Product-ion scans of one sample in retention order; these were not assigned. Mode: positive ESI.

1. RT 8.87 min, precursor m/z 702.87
(88.25;155), (102.38;147), (108.88;152), (135.01;158), (158.96;658), (199.67;161), (204.58;147), (219.07;141), (226.95;999), (323.28;166), (347.26;175), (350.22;144), (503.37;155), (585.47;141), (668.04;169), (673.38;172), (691.94;138), (699.56;260)

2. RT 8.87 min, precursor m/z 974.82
(62.26;185), (107.64;182), (158.97;626), (174.94;182), (226.95;999), (294.94;323), (324.97;215), (362.93;404), (379.93;182), (382.35;165), (383.24;188), (415.02;161), (430.91;464), (498.91;229), (566.89;269), (971.17;262), (971.27;205), (973.16;212)

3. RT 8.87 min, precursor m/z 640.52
(117.07;242), (132.99;293), (157.11;242), (163.00;242), (250.00;246), (251.09;232), (293.13;242), (308.93;237), (313.20;237), (351.72;251), (353.18;242), (371.16;362), (540.64;218), (543.41;232), (606.37;242), (640.31;246), (640.44;246), (640.52;999)

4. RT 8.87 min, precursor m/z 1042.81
(107.07;153), (158.97;280), (205.08;147), (226.95;999), (357.17;150), (362.92;307), (369.17;177), (384.36;194), (398.85;153), (430.91;191), (465.22;201), (476.01;157), (498.91;208), (550.61;160), (572.86;150), (695.40;150), (930.41;150), (1042.80;150)

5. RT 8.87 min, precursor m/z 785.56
(103.41;122), (107.97;125), (158.97;170), (225.05;205), (226.95;180), (231.20;127), (242.92;185), (243.95;147), (264.12;127), (374.94;132), (387.36;125), (418.92;127), (449.03;147), (533.39;142), (783.00;130), (783.40;182), (785.56;999), (785.61;245)

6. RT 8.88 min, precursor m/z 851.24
(135.01;510), (159.10;510), (211.01;543), (216.92;510), (242.93;999), (287.12;586), (315.00;510), (330.88;597), (381.28;532), (387.96;521), (482.97;521), (495.83;608), (779.13;619), (807.99;879), (809.59;869), (847.44;532), (848.06;565), (851.23;912)

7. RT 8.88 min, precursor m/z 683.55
(65.19;62), (151.05;56), (151.14;58), (157.06;54), (230.93;80), (315.23;52), (427.19;61), (433.28;56), (613.49;52), (627.48;55), (640.39;53), (670.69;55), (680.44;79), (681.96;71), (683.41;65), (683.54;999), (683.79;66), (683.92;100)

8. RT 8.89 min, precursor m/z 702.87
(122.10;108), (152.52;118), (158.96;241), (206.87;111), (226.95;999), (294.94;153), (362.93;202), (671.39;111), (672.38;120), (699.43;140), (699.50;122), (699.96;133), (700.47;120), (700.52;133), (700.56;113), (700.58;148), (702.51;109), (702.56;126)

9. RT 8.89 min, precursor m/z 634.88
(92.13;192), (158.96;999), (163.01;192), (173.60;227), (182.94;227), (209.12;240), (226.95;934), (236.10;196), (239.15;262), (251.02;209), (277.08;262), (369.31;205), (417.01;201), (451.28;201), (575.30;201), (632.52;380), (633.18;284), (634.90;240)

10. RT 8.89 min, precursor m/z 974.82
(132.17;106), (158.96;193), (173.15;113), (176.94;141), (226.95;999), (362.92;155), (375.07;108), (430.91;282), (498.90;139), (500.89;108), (537.63;134), (566.90;108), (611.49;115), (857.45;110), (867.42;108), (969.98;115), (972.46;113), (975.12;132)

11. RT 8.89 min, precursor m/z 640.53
(115.09;188), (123.05;192), (158.97;220), (199.09;188), (283.32;224), (309.24;200), (371.16;280), (380.24;196), (528.00;188), (536.95;196), (537.79;188), (555.53;276), (583.45;224), (599.31;188), (631.43;196), (637.39;216), (640.39;220), (640.52;999)

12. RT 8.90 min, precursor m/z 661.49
(71.70;325), (109.11;325), (153.05;319), (184.97;319), (197.07;313), (216.65;349), (226.95;803), (343.25;349), (430.93;325), (597.51;362), (601.47;331), (658.42;337), (658.49;460), (658.88;331), (659.46;558), (659.52;656), (661.43;325), (661.48;999)

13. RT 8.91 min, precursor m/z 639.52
(61.41;99), (69.54;101), (97.08;149), (151.76;101), (158.96;179), (226.95;137), (230.93;103), (270.12;97), (301.20;99), (487.32;111), (585.45;99), (612.42;123), (616.72;171), (639.41;127), (639.43;113), (639.45;159), (639.52;999), (639.59;131)

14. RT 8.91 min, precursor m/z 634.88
(110.16;203), (123.12;160), (158.97;633), (158.99;166), (193.01;184), (215.09;212), (226.95;999), (228.96;298), (237.07;181), (238.38;175), (265.15;163), (294.87;197), (402.29;166), (614.67;169), (631.54;175), (632.52;277), (632.94;160), (634.76;169)

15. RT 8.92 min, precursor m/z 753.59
(90.40;391), (90.98;359), (104.30;359), (140.15;378), (175.95;320), (215.13;384), (216.34;333), (228.24;333), (252.31;314), (382.38;340), (383.36;698), (496.83;365), (544.52;346), (738.39;384), (750.99;340), (751.49;474), (751.53;327), (753.58;999)

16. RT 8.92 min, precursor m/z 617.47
(179.06;333), (198.96;353), (226.95;522), (269.82;346), (295.16;340), (351.22;438), (352.22;372), (500.30;320), (519.44;333), (527.45;366), (549.47;509), (615.09;431), (615.38;797), (615.50;418), (615.57;398), (617.34;431), (617.46;999), (617.86;320)

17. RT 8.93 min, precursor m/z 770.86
(50.49;88), (110.94;106), (158.97;489), (200.26;98), (202.26;98), (204.14;116), (226.95;999), (231.02;102), (294.94;109), (341.06;97), (362.92;152), (366.86;102), (395.30;98), (516.36;95), (644.44;95), (680.90;90), (770.58;120), (770.65;93)

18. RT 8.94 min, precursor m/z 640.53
(125.14;196), (158.96;240), (176.37;182), (191.54;175), (230.94;182), (249.56;165), (303.16;165), (311.29;182), (368.32;185), (403.32;172), (438.29;230), (612.35;233), (612.51;182), (637.20;182), (638.42;206), (640.41;168), (640.52;999), (640.62;264)

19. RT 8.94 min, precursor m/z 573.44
(128.16;169), (135.01;166), (162.95;160), (218.14;160), (235.01;169), (268.21;163), (306.13;172), (317.24;204), (319.27;182), (389.20;227), (453.39;160), (475.38;169), (487.40;182), (571.47;211), (571.50;175), (573.28;191), (573.43;999), (573.52;175)

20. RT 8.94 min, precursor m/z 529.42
(109.10;188), (113.10;220), (119.09;188), (137.05;234), (163.03;257), (325.15;220), (393.17;220), (397.46;197), (403.29;197), (463.28;316), (469.40;202), (508.75;215), (512.41;220), (515.29;192), (527.36;302), (527.41;220), (529.41;999), (529.46;646)

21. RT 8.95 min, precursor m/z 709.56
(62.64;266), (158.96;573), (193.36;266), (198.96;289), (221.09;261), (226.95;486), (259.14;275), (260.93;257), (287.17;280), (312.52;247), (371.17;376), (427.32;257), (455.00;293), (488.10;252), (707.46;280), (707.57;302), (709.48;257), (709.56;999)

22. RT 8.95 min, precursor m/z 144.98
(66.45;239), (74.83;425), (100.73;239), (103.95;552), (105.95;224), (121.97;999), (123.96;224), (123.97;179), (131.08;231), (131.97;216), (133.95;298)

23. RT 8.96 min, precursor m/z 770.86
(109.39;115), (158.96;421), (159.21;92), (165.09;111), (226.95;999), (226.99;92), (227.96;111), (245.08;109), (294.94;247), (330.26;93), (362.94;136), (432.78;107), (628.46;117), (670.11;129), (747.16;132), (767.53;97), (768.15;113), (770.87;127)

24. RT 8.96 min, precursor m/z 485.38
(122.09;95), (149.15;92), (161.85;88), (190.06;85), (235.25;120), (261.15;85), (268.42;104), (275.08;111), (289.01;104), (289.75;127), (322.87;125), (332.24;85), (363.28;85), (375.31;104), (418.82;113), (423.25;102), (485.38;999), (485.74;90)

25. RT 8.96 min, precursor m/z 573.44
(135.00;313), (158.95;294), (196.56;300), (226.96;313), (230.95;288), (279.12;288), (280.02;282), (391.84;288), (412.32;325), (453.70;282), (459.36;294), (461.36;417), (474.42;288), (570.71;313), (571.37;288), (571.45;300), (571.51;999), (573.43;846)

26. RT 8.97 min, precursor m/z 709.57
(191.10;188), (226.95;788), (235.13;280), (239.09;188), (243.94;181), (321.36;184), (334.06;196), (339.15;204), (359.17;207), (362.92;204), (403.35;242), (478.33;192), (678.44;188), (706.13;411), (706.52;223), (706.80;204), (707.55;330), (709.56;999)

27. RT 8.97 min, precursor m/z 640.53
(158.97;238), (180.11;225), (215.05;160), (242.89;156), (302.22;166), (371.16;260), (409.60;185), (414.87;202), (427.31;195), (438.79;205), (496.32;169), (516.34;160), (637.66;173), (638.11;169), (638.50;166), (640.44;163), (640.52;999), (640.90;195)

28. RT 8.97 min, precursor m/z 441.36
(50.37;86), (109.10;104), (121.11;112), (122.90;99), (165.05;125), (209.85;195), (237.12;148), (246.85;177), (256.29;112), (299.11;86), (341.49;125), (342.62;107), (371.17;114), (372.18;112), (374.09;109), (380.24;161), (404.36;117), (441.35;999)

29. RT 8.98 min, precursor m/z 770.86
(69.11;153), (101.18;133), (158.96;731), (159.97;135), (189.79;138), (202.99;143), (205.04;133), (215.13;156), (226.95;999), (228.95;140), (244.17;138), (294.94;217), (362.92;291), (429.21;146), (463.27;133), (493.32;130), (519.31;130), (625.42;143)

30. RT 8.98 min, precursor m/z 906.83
(83.58;113), (131.53;111), (148.14;113), (158.97;188), (172.88;95), (223.06;148), (226.95;999), (227.95;138), (228.22;95), (294.93;120), (362.93;312), (366.89;109), (411.25;115), (430.92;344), (516.39;105), (566.91;99), (598.68;115), (651.01;116)

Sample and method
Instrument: maXis
Run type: blank
Dataset: ICBG Stuffs Upload
